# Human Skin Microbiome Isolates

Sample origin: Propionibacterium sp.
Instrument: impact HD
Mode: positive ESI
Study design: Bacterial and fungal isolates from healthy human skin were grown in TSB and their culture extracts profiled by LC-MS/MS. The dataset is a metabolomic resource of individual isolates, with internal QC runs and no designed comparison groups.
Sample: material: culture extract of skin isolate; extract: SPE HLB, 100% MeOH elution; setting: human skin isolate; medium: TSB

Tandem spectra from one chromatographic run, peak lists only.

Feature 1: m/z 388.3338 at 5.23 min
114.0627 | 82 / 132.0757 | 617 / 133.0793 | 51 / 150.0881 | 90 / 283.2495 | 999 / 284.2518 | 234 / 388.3384 | 154

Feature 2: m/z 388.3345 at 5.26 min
70.0296 | 59 / 86.0639 | 51 / 88.0429 | 79 / 120.0525 | 50 / 132.0755 | 841 / 133.0786 | 57 / 150.0889 | 76 / 225.0244 | 96 / 283.2507 | 999 / 284.2520 | 169 / 388.3337 | 110

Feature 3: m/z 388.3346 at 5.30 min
130.9733 | 52 / 132.0754 | 587 / 148.9891 | 72 / 149.0204 | 94 / 150.0882 | 68 / 207.0146 | 62 / 223.0471 | 196 / 225.0245 | 583 / 226.0266 | 95 / 227.0198 | 82 / 283.2499 | 999 / 284.2533 | 203 / 299.0490 | 159 / 388.3378 | 98

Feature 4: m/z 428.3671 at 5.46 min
97.0690 | 56 / 166.9985 | 48 / 309.2662 | 999 / 310.2679 | 257 / 311.2802 | 75 / 428.3705 | 52

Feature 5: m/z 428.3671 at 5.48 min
121.0738 | 49 / 309.2668 | 999 / 310.2699 | 204 / 428.3659 | 75

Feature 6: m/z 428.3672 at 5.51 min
309.2668 | 999 / 310.2707 | 319 / 311.2771 | 56

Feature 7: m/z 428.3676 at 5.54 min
135.0919 | 45 / 309.2670 | 999 / 310.2707 | 295 / 311.2815 | 100 / 428.3686 | 113

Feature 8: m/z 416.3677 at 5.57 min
283.2499 | 306 / 284.2540 | 59 / 297.2670 | 999 / 298.2705 | 244 / 299.2730 | 44 / 416.3713 | 62

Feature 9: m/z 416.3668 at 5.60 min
119.0593 | 70 / 283.2494 | 999 / 284.2543 | 243 / 297.2669 | 966 / 298.2691 | 185 / 416.3642 | 85

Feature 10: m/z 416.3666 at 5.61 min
283.2505 | 999 / 284.2547 | 240 / 285.2536 | 44 / 297.2654 | 739 / 298.2701 | 211 / 416.3697 | 95

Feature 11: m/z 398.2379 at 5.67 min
84.0462 | 37 / 283.2509 | 71 / 395.1584 | 33 / 396.1580 | 40 / 398.2368 | 999

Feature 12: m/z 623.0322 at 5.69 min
289.9301 | 79 / 331.9435 | 133 / 351.9503 | 87 / 393.9635 | 242 / 413.9693 | 141 / 415.9658 | 136 / 455.9819 | 198 / 457.9800 | 63 / 475.9903 | 257 / 477.9844 | 437 / 540.0035 | 999 / 541.0063 | 98 / 558.0159 | 334 / 623.0316 | 847

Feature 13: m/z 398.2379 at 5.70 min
84.0474 | 41 / 283.2493 | 60 / 285.2282 | 41 / 396.2297 | 37 / 398.2383 | 999

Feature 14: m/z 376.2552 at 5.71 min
86.0276 | 179 / 117.0428 | 152 / 119.0569 | 516 / 120.0612 | 60 / 131.0591 | 179 / 145.0760 | 999 / 146.0791 | 103 / 157.0781 | 56 / 159.0936 | 402 / 160.0990 | 43 / 171.0934 | 68 / 249.1498 | 42 / 376.2545 | 67

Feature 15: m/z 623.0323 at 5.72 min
289.9304 | 98 / 331.9425 | 137 / 351.9501 | 102 / 393.9635 | 241 / 413.9699 | 150 / 415.9655 | 139 / 455.9830 | 218 / 457.9782 | 66 / 475.9896 | 221 / 477.9850 | 398 / 540.0038 | 999 / 541.0065 | 79 / 558.0142 | 351 / 623.0310 | 862

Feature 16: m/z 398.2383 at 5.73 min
81.0371 | 40 / 283.2451 | 50 / 398.2375 | 999

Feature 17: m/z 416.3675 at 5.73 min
114.0631 | 110 / 132.0754 | 787 / 133.0790 | 69 / 150.0898 | 71 / 311.2827 | 999 / 312.2862 | 271 / 416.3666 | 126

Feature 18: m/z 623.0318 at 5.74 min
289.9305 | 78 / 331.9442 | 147 / 351.9506 | 94 / 393.9632 | 233 / 413.9696 | 146 / 415.9664 | 173 / 455.9821 | 215 / 457.9762 | 65 / 475.9897 | 213 / 477.9851 | 421 / 540.0040 | 999 / 541.0077 | 92 / 558.0139 | 302 / 623.0309 | 958

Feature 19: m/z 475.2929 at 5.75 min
251.0306 | 999 / 252.0339 | 208 / 307.0976 | 924 / 308.1000 | 161 / 363.1632 | 535 / 364.1664 | 168

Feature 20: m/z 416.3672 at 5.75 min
88.0441 | 62 / 114.0617 | 103 / 132.0755 | 804 / 133.0785 | 90 / 150.0883 | 48 / 251.0353 | 43 / 283.2510 | 64 / 311.2828 | 999 / 312.2862 | 225 / 416.3669 | 98

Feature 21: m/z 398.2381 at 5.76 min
84.0477 | 402 / 120.0554 | 263 / 130.9746 | 287 / 217.0902 | 386 / 283.2457 | 390 / 297.2630 | 287 / 398.2390 | 999

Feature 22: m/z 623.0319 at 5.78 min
289.9292 | 78 / 331.9429 | 117 / 351.9504 | 95 / 393.9628 | 283 / 413.9698 | 159 / 415.9647 | 136 / 455.9826 | 205 / 457.9777 | 79 / 475.9897 | 221 / 477.9846 | 429 / 540.0037 | 999 / 541.0051 | 82 / 558.0149 | 323 / 623.0312 | 923

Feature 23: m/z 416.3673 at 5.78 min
88.0430 | 64 / 114.0617 | 124 / 132.0752 | 691 / 133.0783 | 57 / 150.0872 | 103 / 251.0329 | 62 / 283.2455 | 51 / 307.0963 | 41 / 311.2827 | 999 / 312.2864 | 195 / 416.3665 | 109

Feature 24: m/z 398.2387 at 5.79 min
84.0488 | 279 / 283.2517 | 255 / 285.2313 | 222 / 398.2343 | 999

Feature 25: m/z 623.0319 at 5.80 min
289.9298 | 81 / 331.9434 | 124 / 351.9506 | 75 / 393.9630 | 246 / 413.9709 | 152 / 415.9657 | 144 / 455.9826 | 185 / 457.9778 | 70 / 475.9896 | 229 / 477.9853 | 386 / 540.0038 | 999 / 541.0070 | 96 / 558.0148 | 338 / 623.0316 | 886

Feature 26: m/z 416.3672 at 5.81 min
88.0444 | 44 / 114.0622 | 85 / 119.0551 | 45 / 123.0532 | 42 / 132.0758 | 839 / 133.0784 | 59 / 150.0888 | 56 / 251.0305 | 87 / 311.2832 | 999 / 312.2871 | 266 / 313.2898 | 49 / 416.3714 | 141

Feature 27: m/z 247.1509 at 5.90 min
80.0166 | 46 / 98.0287 | 114 / 103.0245 | 62 / 105.0365 | 45 / 107.0302 | 64 / 120.0529 | 196 / 124.0593 | 999 / 148.0615 | 205 / 149.0667 | 56 / 154.0485 | 102 / 165.0889 | 95 / 190.0789 | 45

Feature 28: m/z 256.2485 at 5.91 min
88.0432 | 133 / 91.0223 | 33 / 102.0619 | 134 / 158.1291 | 32 / 256.2482 | 999

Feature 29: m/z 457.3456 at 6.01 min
457.2397 | 50 / 457.3444 | 999

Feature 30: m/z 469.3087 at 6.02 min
86.0635 | 45 / 136.0542 | 48 / 181.0609 | 49 / 409.2277 | 52 / 467.2654 | 52 / 469.3091 | 999

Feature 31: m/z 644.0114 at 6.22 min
283.2494 | 76 / 284.2601 | 48 / 641.4100 | 999 / 642.4104 | 431

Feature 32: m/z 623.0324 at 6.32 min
289.9290 | 83 / 331.9438 | 154 / 351.9504 | 96 / 393.9634 | 266 / 413.9713 | 168 / 415.9654 | 138 / 455.9830 | 190 / 457.9793 | 62 / 475.9903 | 268 / 477.9843 | 386 / 540.0037 | 999 / 541.0074 | 96 / 558.0151 | 309 / 623.0319 | 885

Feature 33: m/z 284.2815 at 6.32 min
81.0371 | 48 / 85.0317 | 49 / 88.0419 | 105 / 95.0528 | 42 / 102.0605 | 103 / 114.0626 | 77 / 121.0724 | 37 / 135.0899 | 45 / 284.2816 | 999

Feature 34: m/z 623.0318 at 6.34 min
289.9301 | 86 / 331.9432 | 123 / 351.9496 | 108 / 393.9630 | 262 / 413.9708 | 164 / 415.9664 | 136 / 455.9826 | 197 / 457.9797 | 72 / 475.9888 | 221 / 477.9847 | 386 / 540.0037 | 999 / 541.0065 | 104 / 558.0146 | 313 / 623.0317 | 840

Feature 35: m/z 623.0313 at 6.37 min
269.9228 | 70 / 289.9303 | 77 / 331.9426 | 141 / 351.9507 | 102 / 393.9628 | 278 / 413.9703 | 168 / 415.9661 | 143 / 455.9817 | 246 / 475.9901 | 268 / 477.9846 | 410 / 540.0034 | 999 / 541.0048 | 99 / 558.0151 | 339 / 623.0315 | 918

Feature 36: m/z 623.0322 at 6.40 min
289.9308 | 87 / 331.9438 | 123 / 351.9515 | 77 / 393.9640 | 269 / 413.9704 | 182 / 415.9666 | 128 / 455.9823 | 211 / 457.9770 | 72 / 475.9893 | 225 / 477.9849 | 378 / 540.0034 | 999 / 541.0065 | 88 / 558.0145 | 283 / 623.0317 | 855

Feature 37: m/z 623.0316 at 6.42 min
289.9308 | 83 / 331.9446 | 145 / 351.9507 | 98 / 393.9637 | 236 / 413.9702 | 158 / 415.9647 | 158 / 455.9835 | 207 / 457.9780 | 67 / 475.9888 | 256 / 477.9850 | 382 / 540.0035 | 999 / 541.0070 | 103 / 558.0151 | 331 / 623.0319 | 890

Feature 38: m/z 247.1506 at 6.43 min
70.0304 | 48 / 103.0248 | 62 / 107.0300 | 180 / 120.0529 | 120 / 124.0596 | 999 / 125.0604 | 58 / 148.0623 | 295 / 154.0484 | 82 / 165.0904 | 54

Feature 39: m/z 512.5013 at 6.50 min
184.8673 | 84 / 256.2482 | 885 / 257.2509 | 211 / 274.2613 | 97 / 283.2501 | 999 / 284.2525 | 139 / 311.2787 | 52 / 509.2483 | 52 / 510.3258 | 67 / 510.8358 | 56 / 512.5001 | 482

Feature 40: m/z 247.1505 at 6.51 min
98.0280 | 47 / 107.0307 | 89 / 120.0525 | 84 / 124.0596 | 999 / 148.0612 | 296 / 154.0497 | 168 / 165.0893 | 93

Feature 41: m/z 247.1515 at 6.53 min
83.0280 | 94 / 98.0285 | 56 / 107.0330 | 106 / 120.0543 | 114 / 124.0597 | 999 / 125.0635 | 100 / 148.0623 | 313 / 154.0498 | 55 / 165.0903 | 67

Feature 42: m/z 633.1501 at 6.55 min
355.0560 | 38 / 357.0596 | 40 / 630.4257 | 24 / 630.4737 | 51 / 631.4766 | 54 / 633.1473 | 999

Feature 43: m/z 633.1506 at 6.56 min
184.8681 | 37 / 233.1476 | 19 / 283.2480 | 22 / 299.0480 | 28 / 301.0449 | 24 / 357.0677 | 22 / 361.0177 | 23 / 372.0962 | 23 / 631.4520 | 46 / 633.1506 | 999

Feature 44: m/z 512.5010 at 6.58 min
181.0607 | 65 / 184.8729 | 47 / 191.0893 | 55 / 223.0781 | 55 / 228.2124 | 72 / 256.2480 | 999 / 257.2537 | 249 / 274.2630 | 51 / 283.2500 | 786 / 284.2548 | 181 / 285.2622 | 47 / 312.2836 | 81 / 509.2614 | 62 / 512.4991 | 746

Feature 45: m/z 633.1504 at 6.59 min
73.0135 | 17 / 184.8689 | 21 / 223.0481 | 35 / 225.0332 | 21 / 225.0900 | 18 / 226.0234 | 31 / 286.9985 | 22 / 299.0515 | 44 / 300.0520 | 19 / 301.0417 | 27 / 357.0563 | 40 / 358.0608 | 23 / 631.4784 | 16 / 633.1494 | 999

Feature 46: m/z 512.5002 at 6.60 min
102.0622 | 103 / 123.0147 | 71 / 184.8682 | 59 / 197.0576 | 55 / 255.1035 | 50 / 256.2488 | 999 / 257.2515 | 220 / 274.2609 | 84 / 283.2489 | 702 / 284.2547 | 211 / 453.3640 | 46 / 509.3070 | 69 / 512.5010 | 630

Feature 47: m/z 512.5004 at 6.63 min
145.0764 | 57 / 163.0511 | 51 / 181.0604 | 55 / 184.8675 | 53 / 228.2146 | 115 / 256.2491 | 999 / 257.2509 | 225 / 274.2640 | 131 / 283.2485 | 851 / 284.2541 | 156 / 285.2623 | 53 / 311.2850 | 65 / 509.2405 | 63 / 512.4996 | 568

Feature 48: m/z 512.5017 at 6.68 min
102.0603 | 81 / 165.0324 | 50 / 184.8672 | 94 / 193.0659 | 72 / 256.2489 | 999 / 257.2498 | 225 / 258.2544 | 81 / 274.2585 | 102 / 283.2504 | 970 / 284.2542 | 110 / 311.2837 | 64 / 510.3486 | 129 / 510.8445 | 81 / 512.4992 | 485

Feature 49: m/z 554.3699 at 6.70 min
181.0623 | 28 / 183.1270 | 68 / 184.8672 | 45 / 211.1299 | 44 / 229.1366 | 166 / 252.8630 | 31 / 324.2203 | 37 / 326.1965 | 68 / 413.2582 | 34 / 550.6237 | 70 / 551.3630 | 59 / 551.6290 | 588 / 552.6341 | 180 / 554.3679 | 999

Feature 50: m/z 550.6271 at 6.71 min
179.0808 | 29 / 183.1277 | 38 / 185.8702 | 30 / 211.1290 | 31 / 229.1386 | 110 / 298.3347 | 36 / 487.3995 | 30 / 547.3832 | 29 / 550.6274 | 999

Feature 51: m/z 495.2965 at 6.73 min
177.0678 | 54 / 179.0449 | 48 / 184.8703 | 49 / 209.0572 | 38 / 267.1035 | 51 / 363.1616 | 40 / 493.2276 | 87 / 495.2959 | 999

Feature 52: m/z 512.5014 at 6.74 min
184.8700 | 119 / 209.0610 | 67 / 228.2167 | 72 / 256.2488 | 999 / 257.2506 | 182 / 274.2621 | 81 / 283.2495 | 692 / 284.2531 | 98 / 311.2832 | 63 / 509.2657 | 54 / 510.3394 | 455 / 510.8422 | 305 / 512.4998 | 452

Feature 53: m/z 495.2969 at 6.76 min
135.0899 | 29 / 179.0442 | 33 / 181.0654 | 31 / 184.8687 | 51 / 209.0625 | 41 / 223.0742 | 34 / 252.8589 | 36 / 293.1202 | 31 / 435.2237 | 29 / 441.2124 | 49 / 493.2234 | 87 / 495.2973 | 999

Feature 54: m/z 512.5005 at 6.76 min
123.0143 | 57 / 176.9922 | 50 / 184.8663 | 59 / 195.0753 | 46 / 207.0798 | 53 / 256.2503 | 833 / 257.2506 | 234 / 274.2618 | 84 / 283.2498 | 999 / 284.2491 | 128 / 311.2864 | 98 / 510.3401 | 609 / 510.8444 | 326 / 512.5031 | 410

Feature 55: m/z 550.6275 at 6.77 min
211.1203 | 35 / 229.1386 | 52 / 235.1207 | 20 / 298.3362 | 21 / 365.1870 | 19 / 413.2639 | 19 / 547.3855 | 24 / 550.6268 | 999

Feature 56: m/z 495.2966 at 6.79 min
123.0151 | 37 / 184.8684 | 43 / 223.0732 | 51 / 267.1036 | 72 / 293.1195 | 32 / 295.1414 | 32 / 325.1516 | 52 / 441.2113 | 34 / 493.2305 | 35 / 493.2753 | 37 / 495.2952 | 999

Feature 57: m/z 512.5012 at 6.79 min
132.9591 | 52 / 184.8663 | 118 / 228.2144 | 61 / 252.8665 | 45 / 256.2488 | 999 / 257.2511 | 191 / 267.1010 | 47 / 283.2495 | 861 / 284.2565 | 192 / 509.2377 | 47 / 510.3405 | 238 / 510.8440 | 116 / 512.4983 | 469

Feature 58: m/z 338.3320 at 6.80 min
83.0527 | 840 / 93.0378 | 524 / 95.0549 | 505 / 97.0338 | 480 / 97.0704 | 999 / 100.0450 | 611 / 107.0553 | 601 / 109.0723 | 434 / 111.0507 | 480 / 111.0871 | 393 / 121.0733 | 508 / 135.0910 | 678 / 149.1084 | 545 / 338.3322 | 420

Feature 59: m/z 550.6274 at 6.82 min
123.0135 | 29 / 183.1317 | 32 / 184.8651 | 19 / 211.1251 | 39 / 229.1372 | 99 / 230.1381 | 20 / 298.3384 | 40 / 326.1934 | 26 / 493.1670 | 21 / 548.3851 | 27 / 550.6277 | 999

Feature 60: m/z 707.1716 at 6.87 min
283.1074 | 27 / 355.0555 | 23 / 357.0536 | 28 / 361.0251 | 29 / 431.0758 | 26 / 446.7001 | 25 / 551.3228 | 50 / 607.3890 | 42 / 705.3903 | 43 / 705.4717 | 23 / 705.5477 | 30 / 707.1693 | 999

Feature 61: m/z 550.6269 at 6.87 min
183.1278 | 57 / 184.8674 | 40 / 211.1301 | 33 / 229.1354 | 42 / 284.8002 | 20 / 298.3359 | 44 / 325.1569 | 23 / 489.2780 | 18 / 547.4554 | 28 / 548.4219 | 21 / 550.6280 | 999

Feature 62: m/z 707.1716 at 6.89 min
184.8680 | 20 / 284.9942 | 17 / 299.0529 | 21 / 355.0625 | 35 / 356.0578 | 22 / 357.0595 | 22 / 361.0199 | 21 / 496.2776 | 18 / 551.3307 | 29 / 607.3903 | 17 / 663.4510 | 21 / 705.3881 | 19 / 705.5087 | 22 / 707.1714 | 999

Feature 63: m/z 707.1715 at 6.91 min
184.8663 | 23 / 284.9971 | 20 / 299.0489 | 26 / 311.2824 | 27 / 355.0619 | 31 / 357.0571 | 38 / 360.0195 | 18 / 495.2623 | 28 / 551.3336 | 31 / 607.3893 | 18 / 663.4580 | 20 / 705.3701 | 17 / 705.5154 | 18 / 707.1737 | 999

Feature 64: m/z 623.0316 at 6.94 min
269.9223 | 63 / 289.9298 | 81 / 331.9431 | 148 / 351.9512 | 91 / 393.9632 | 237 / 413.9697 | 161 / 415.9666 | 135 / 455.9827 | 178 / 475.9896 | 222 / 477.9854 | 389 / 540.0042 | 999 / 541.0074 | 90 / 558.0142 | 309 / 623.0317 | 898

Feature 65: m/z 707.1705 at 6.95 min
109.0691 | 35 / 184.8654 | 56 / 311.2829 | 34 / 323.1412 | 36 / 361.0169 | 44 / 495.2584 | 99 / 551.3272 | 84 / 607.3976 | 77 / 663.4502 | 84 / 703.4801 | 38 / 703.5873 | 48 / 705.3787 | 61 / 705.5092 | 69 / 707.1714 | 999

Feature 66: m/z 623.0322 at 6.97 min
289.9302 | 96 / 331.9430 | 163 / 351.9501 | 133 / 393.9621 | 247 / 413.9709 | 162 / 415.9662 | 153 / 455.9807 | 191 / 457.9778 | 82 / 475.9880 | 260 / 477.9853 | 425 / 540.0037 | 999 / 541.0084 | 98 / 558.0146 | 316 / 623.0312 | 928

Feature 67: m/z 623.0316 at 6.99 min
289.9301 | 73 / 331.9437 | 133 / 351.9532 | 79 / 393.9635 | 252 / 413.9710 | 176 / 415.9665 | 152 / 455.9823 | 190 / 457.9796 | 73 / 475.9902 | 211 / 477.9846 | 327 / 540.0032 | 999 / 541.0079 | 118 / 558.0140 | 363 / 623.0314 | 900

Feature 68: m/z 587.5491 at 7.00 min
123.0145 | 28 / 132.9604 | 30 / 255.2161 | 45 / 445.3640 | 24 / 519.2588 | 74 / 520.2554 | 24 / 529.4579 | 25 / 585.4416 | 25 / 585.4963 | 51 / 587.5479 | 999

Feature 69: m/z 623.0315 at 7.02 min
289.9310 | 89 / 331.9439 | 153 / 351.9516 | 126 / 393.9627 | 286 / 413.9703 | 131 / 415.9657 | 165 / 455.9852 | 205 / 457.9798 | 83 / 475.9895 | 274 / 477.9838 | 433 / 540.0035 | 999 / 541.0086 | 121 / 558.0153 | 358 / 623.0312 | 910

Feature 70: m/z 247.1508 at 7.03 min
83.0274 | 41 / 107.0316 | 97 / 120.0508 | 40 / 124.0594 | 999 / 125.0629 | 105 / 148.0616 | 284 / 165.0933 | 80

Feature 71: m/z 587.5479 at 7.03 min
179.0870 | 13 / 184.8660 | 33 / 237.1004 | 15 / 251.0745 | 14 / 255.2130 | 23 / 437.1896 | 15 / 438.1858 | 17 / 519.2587 | 66 / 529.4270 | 16 / 558.0143 | 39 / 585.4417 | 43 / 585.4880 | 42 / 587.5486 | 999

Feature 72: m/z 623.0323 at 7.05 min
289.9284 | 90 / 331.9430 | 140 / 351.9500 | 123 / 393.9622 | 263 / 413.9706 | 147 / 415.9661 | 117 / 455.9813 | 215 / 457.9798 | 62 / 475.9893 | 230 / 477.9845 | 392 / 540.0034 | 999 / 541.0073 | 107 / 558.0164 | 340 / 623.0307 | 936

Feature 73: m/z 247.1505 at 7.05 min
107.0312 | 119 / 124.0595 | 999 / 125.0608 | 73 / 148.0617 | 249 / 154.0498 | 48 / 165.0904 | 86

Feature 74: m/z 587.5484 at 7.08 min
184.8664 | 19 / 209.0536 | 10 / 235.1184 | 13 / 255.2172 | 14 / 283.2525 | 11 / 437.1829 | 12 / 519.2534 | 30 / 520.2608 | 24 / 527.4381 | 10 / 529.4453 | 14 / 558.0103 | 15 / 585.4319 | 50 / 587.5484 | 999

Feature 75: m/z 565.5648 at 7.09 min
226.9324 | 42 / 267.2538 | 71 / 281.2821 | 193 / 282.2661 | 925 / 283.2688 | 276 / 284.2823 | 66 / 299.2919 | 168 / 309.3136 | 115 / 310.2983 | 999 / 311.3000 | 242 / 312.3033 | 46 / 327.3259 | 158 / 563.3716 | 87

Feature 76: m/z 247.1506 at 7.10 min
107.0312 | 103 / 124.0598 | 999 / 125.0622 | 52 / 148.0623 | 288 / 165.0900 | 75

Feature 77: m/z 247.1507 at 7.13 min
107.0309 | 118 / 120.0521 | 60 / 124.0595 | 999 / 125.0655 | 44 / 148.0611 | 223 / 165.0906 | 79

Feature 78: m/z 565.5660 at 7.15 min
281.2831 | 162 / 282.2658 | 999 / 283.2703 | 240 / 284.2847 | 87 / 299.2918 | 172 / 309.3141 | 191 / 310.2977 | 974 / 311.3010 | 212 / 312.3133 | 62 / 327.3239 | 82

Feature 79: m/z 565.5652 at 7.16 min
281.2813 | 150 / 282.2665 | 844 / 283.2677 | 213 / 284.2772 | 85 / 299.2920 | 166 / 309.3161 | 197 / 310.2993 | 999 / 311.3026 | 256 / 312.3075 | 63 / 327.3286 | 106

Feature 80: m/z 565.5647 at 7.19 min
281.2817 | 156 / 282.2654 | 999 / 283.2694 | 240 / 284.2776 | 54 / 299.2938 | 176 / 300.2943 | 70 / 309.3140 | 143 / 310.2991 | 942 / 311.3023 | 285 / 312.3123 | 44 / 327.3235 | 154 / 328.3277 | 54 / 563.3679 | 53 / 565.5654 | 75

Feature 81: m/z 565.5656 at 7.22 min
281.2808 | 176 / 282.2653 | 999 / 283.2673 | 213 / 284.2799 | 48 / 299.2928 | 177 / 300.2957 | 46 / 309.3158 | 166 / 310.2992 | 880 / 311.3016 | 192 / 327.3230 | 132 / 328.3258 | 53

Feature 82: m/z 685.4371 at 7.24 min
685.4372 | 999

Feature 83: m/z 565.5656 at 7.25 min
281.2823 | 158 / 282.2652 | 999 / 283.2686 | 205 / 284.2782 | 58 / 299.2919 | 163 / 309.3144 | 180 / 310.2990 | 948 / 311.3014 | 225 / 312.3086 | 43 / 327.3261 | 129 / 328.3266 | 49 / 565.5679 | 48

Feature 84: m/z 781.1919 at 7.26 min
116.1142 | 70 / 184.8696 | 24 / 200.9332 | 21 / 223.0414 | 21 / 299.0492 | 23 / 301.0457 | 36 / 355.0641 | 36 / 356.0610 | 50 / 357.0536 | 54 / 360.0181 | 21 / 361.0236 | 32 / 551.3187 | 21 / 779.4071 | 24 / 781.1879 | 999

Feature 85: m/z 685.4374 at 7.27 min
311.2840 | 6 / 685.4371 | 999

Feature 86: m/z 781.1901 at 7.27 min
116.1147 | 61 / 122.0680 | 22 / 209.0578 | 26 / 223.0428 | 34 / 225.0275 | 25 / 226.9321 | 22 / 301.0530 | 28 / 355.0596 | 28 / 356.0612 | 31 / 357.0641 | 29 / 359.0191 | 38 / 373.0994 | 21 / 778.5534 | 24 / 781.1909 | 999

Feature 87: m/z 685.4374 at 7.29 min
685.4368 | 999

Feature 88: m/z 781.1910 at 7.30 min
116.1154 | 273 / 122.0704 | 93 / 158.9413 | 60 / 200.9332 | 56 / 299.0461 | 47 / 323.1394 | 82 / 356.0632 | 71 / 357.0588 | 52 / 437.1786 | 49 / 473.3892 | 45 / 777.5701 | 67 / 779.5765 | 45 / 781.1917 | 999

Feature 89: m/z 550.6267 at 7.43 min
179.0435 | 20 / 184.8660 | 23 / 221.0967 | 23 / 226.9384 | 21 / 229.1357 | 37 / 298.3376 | 34 / 313.1677 | 100 / 314.1779 | 23 / 326.1920 | 19 / 547.3496 | 17 / 547.3881 | 27 / 548.3054 | 21 / 548.4323 | 25 / 550.6268 | 999

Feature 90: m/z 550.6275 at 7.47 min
184.8674 | 33 / 193.0638 | 19 / 197.0570 | 33 / 214.9554 | 19 / 237.0954 | 21 / 265.0878 | 27 / 293.1219 | 20 / 298.3356 | 92 / 299.3354 | 22 / 313.1678 | 43 / 547.2761 | 19 / 547.3159 | 22 / 547.3881 | 26 / 550.6269 | 999

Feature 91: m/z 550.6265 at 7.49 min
90.9456 | 28 / 123.0147 | 21 / 137.0305 | 21 / 158.9446 | 17 / 209.0650 | 20 / 214.9491 | 18 / 237.0923 | 23 / 277.1267 | 25 / 298.3326 | 28 / 313.1696 | 34 / 324.1503 | 18 / 385.1658 | 22 / 548.4467 | 17 / 550.6259 | 999
